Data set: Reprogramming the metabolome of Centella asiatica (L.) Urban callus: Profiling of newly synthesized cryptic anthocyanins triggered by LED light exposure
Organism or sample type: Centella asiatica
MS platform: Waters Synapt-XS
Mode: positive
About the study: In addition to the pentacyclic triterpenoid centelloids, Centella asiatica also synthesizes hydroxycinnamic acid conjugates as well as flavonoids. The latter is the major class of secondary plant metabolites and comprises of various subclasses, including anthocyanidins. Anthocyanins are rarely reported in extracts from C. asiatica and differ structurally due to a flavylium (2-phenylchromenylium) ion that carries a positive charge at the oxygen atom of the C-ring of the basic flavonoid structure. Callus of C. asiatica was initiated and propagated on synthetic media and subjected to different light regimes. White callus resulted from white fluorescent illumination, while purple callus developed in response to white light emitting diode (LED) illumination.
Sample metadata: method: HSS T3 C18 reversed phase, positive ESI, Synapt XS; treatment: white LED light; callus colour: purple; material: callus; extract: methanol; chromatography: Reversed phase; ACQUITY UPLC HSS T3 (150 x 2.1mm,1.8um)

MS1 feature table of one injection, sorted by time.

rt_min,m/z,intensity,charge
0.11,279.114,2.3e3,-
0.66,424.989,7.9e2,-
0.67,266.037,1.3e4,-
0.67,225.005,1.9e3,-
0.67,423.987,1.3e3,-
0.67,425.986,1.1e3,1
0.68,268.035,2.0e3,-
0.69,242.019,9.3e3,-
0.69,243.019,3.1e3,-
0.69,244.016,2.8e3,1
0.69,226.001,2.0e3,-
0.69,151.046,4.9e4,1
0.69,265.035,4.2e4,-
0.69,110.016,1.3e4,1
0.69,267.033,1.3e4,-
0.69,224.004,6.8e3,-
0.69,192.077,3.9e3,1
0.69,439.965,9.6e2,1
0.70,167.025,1.5e4,1
0.70,281.014,1.3e4,1
0.70,239.982,7.6e3,1
0.70,257.996,6.2e3,1
0.70,125.996,5.1e3,1
0.70,208.055,3.6e3,-
0.70,185.038,2.1e3,-
0.70,269.032,9.5e2,-
0.70,395.003,8.6e2,1
0.70,296.992,1.9e3,-
0.70,255.961,1.7e3,1
0.71,295.990,1.6e3,-
0.71,273.976,1.0e3,-
0.71,182.002,1.5e3,-
0.72,142.109,1.3e3,-
0.72,147.124,6.6e3,1
0.73,175.132,7.1e4,1
0.73,156.089,8.3e3,1
0.73,158.105,9.6e2,-
0.73,215.104,8.5e2,-
0.74,164.087,4.6e3,-
0.74,145.156,1.5e3,-
0.74,197.116,1.1e3,-
0.74,194.048,8.7e2,-
0.74,235.075,1.6e3,-
0.75,223.042,1.7e3,-
0.75,232.006,1.3e3,1
0.75,418.985,8.9e2,-
0.75,258.919,9.9e2,-
0.76,189.174,4.5e3,1
0.76,196.883,8.7e2,-
0.76,338.210,8.0e2,-
0.76,212.860,5.3e3,-
0.76,214.857,1.4e3,-
0.76,296.827,1.4e3,-
0.76,380.795,1.3e3,-
0.76,364.819,1.0e3,-
0.76,448.788,7.8e2,-
0.77,274.895,6.9e3,1
0.77,251.049,6.3e3,-
0.77,213.091,5.9e3,1
0.77,458.804,2.3e3,1
0.77,542.773,2.3e3,1
0.77,442.831,2.2e3,1
0.77,358.862,2.0e3,-
0.77,374.837,2.0e3,-
0.77,526.797,1.9e3,-
0.77,335.017,1.1e3,-
0.77,510.822,9.0e2,-
0.77,528.797,8.3e2,-
0.77,426.855,8.1e2,-
0.78,290.869,1.5e4,1
0.78,206.902,5.9e3,-
0.78,190.926,1.3e3,-
0.78,188.190,3.3e3,-
0.78,208.900,1.2e3,-
0.78,122.934,1.1e3,-
0.78,253.048,8.6e2,-
0.79,212.868,1.0e4,-
0.79,214.867,2.0e3,-
0.79,296.834,1.7e3,-
0.79,380.803,1.6e3,-
0.79,364.827,1.1e3,-
0.79,448.797,8.9e2,-
0.79,464.771,8.5e2,-
0.79,196.893,1.4e3,-
0.79,181.976,1.7e3,-
0.80,223.005,8.9e3,1
0.80,306.972,8.4e2,-
0.80,189.149,3.9e3,1
0.80,207.030,1.9e3,-
0.80,358.946,1.2e3,-
0.81,185.047,2.0e4,1
0.81,243.202,5.1e3,-
0.81,174.910,2.4e3,-
0.81,245.198,1.5e3,-
0.81,310.851,1.0e3,-
0.81,296.086,8.8e2,-
0.81,222.046,1.4e3,-
0.81,169.071,1.1e3,-
0.81,296.089,8.4e2,-
0.81,156.089,8.3e2,-
0.81,147.088,1.9e4,1
0.81,184.087,2.6e3,-
0.81,214.075,1.3e3,-
0.82,258.129,3.1e3,-
0.82,203.166,2.3e3,-
0.82,176.118,1.7e3,-
0.82,159.088,9.2e2,-
0.82,543.174,7.6e3,1
0.82,148.072,2.5e3,-
0.82,455.151,1.5e3,1
0.82,594.270,1.3e3,-
0.82,527.198,8.6e2,1
0.84,219.043,1.0e4,1
0.84,286.113,2.6e3,1
0.84,203.068,2.1e3,-
0.84,191.118,1.5e4,1
0.84,432.205,4.0e3,1
0.84,490.217,1.1e3,-
0.84,209.119,9.6e2,-
0.84,462.217,8.8e2,1
0.85,446.220,2.1e3,1
0.85,325.137,1.1e4,1
0.85,342.166,3.1e3,-
0.85,289.113,2.2e3,1
0.85,464.179,1.3e3,-
0.85,271.101,1.2e3,-
0.86,363.096,2.7e3,-
0.86,525.163,1.7e3,1
0.86,705.241,1.2e3,1
0.86,504.231,9.0e2,-
0.86,258.165,7.9e2,-
0.86,522.242,1.7e3,1
0.86,217.099,8.3e2,-
0.87,458.221,3.3e3,1
0.87,545.173,8.8e2,-
0.87,490.214,4.4e3,-
0.87,238.110,3.0e3,1
0.88,204.102,1.5e4,1
0.88,360.176,1.7e4,1
0.88,260.073,5.3e3,-
0.88,186.090,3.6e3,1
0.88,222.114,3.3e3,1
0.88,219.114,1.6e3,-
0.89,381.109,1.5e5,1
0.89,365.133,1.3e4,-
0.89,277.124,2.0e3,-
0.89,176.116,2.4e3,1
0.90,146.103,5.6e3,1
0.90,351.096,3.8e3,-
0.90,448.201,1.4e3,-
0.90,330.165,9.9e2,-
0.90,476.185,9.7e2,1
0.90,366.137,1.5e3,1
0.90,217.145,8.8e2,-
0.90,175.132,3.7e3,-
0.90,478.195,8.5e2,-
0.91,263.037,2.6e3,1
0.91,203.118,2.5e3,-
0.91,454.185,8.7e2,-
0.91,219.151,1.5e3,-
0.91,174.100,9.0e2,-
0.92,332.159,2.8e3,1
0.92,284.119,2.2e3,1
0.92,189.139,2.1e3,-
0.92,248.077,1.2e3,-
0.92,307.050,1.1e3,-
0.92,306.054,1.0e3,-
0.92,289.074,7.9e2,-
0.92,233.131,8.1e3,1
0.92,308.114,7.2e3,1
0.92,384.179,5.6e3,1
0.92,467.117,1.9e3,-
0.92,400.212,9.2e2,-
0.92,235.137,4.4e4,1
0.92,460.239,2.6e4,1
0.92,175.122,1.7e4,1
0.92,252.073,1.5e3,-
0.92,215.156,1.2e3,-
0.92,346.075,1.1e3,-
0.92,309.117,1.1e3,-
0.92,418.168,1.0e3,-
0.92,546.247,9.0e2,-
0.93,182.096,2.3e4,1
0.93,148.054,1.2e4,1
0.93,524.238,7.8e3,1
0.93,226.172,5.0e3,-
0.93,241.173,4.1e3,1
0.93,158.101,3.8e3,-
0.93,165.067,2.0e3,-
0.93,150.069,1.8e3,-
0.93,231.009,1.6e3,-
0.93,227.169,9.0e2,-
0.93,254.181,2.6e4,1
0.93,229.172,3.2e3,1
0.95,247.186,9.0e2,-
0.95,474.253,9.2e2,-
0.97,164.087,9.6e2,-
0.97,189.148,7.9e2,-
0.98,482.068,8.4e2,-
1.03,360.178,9.8e3,-
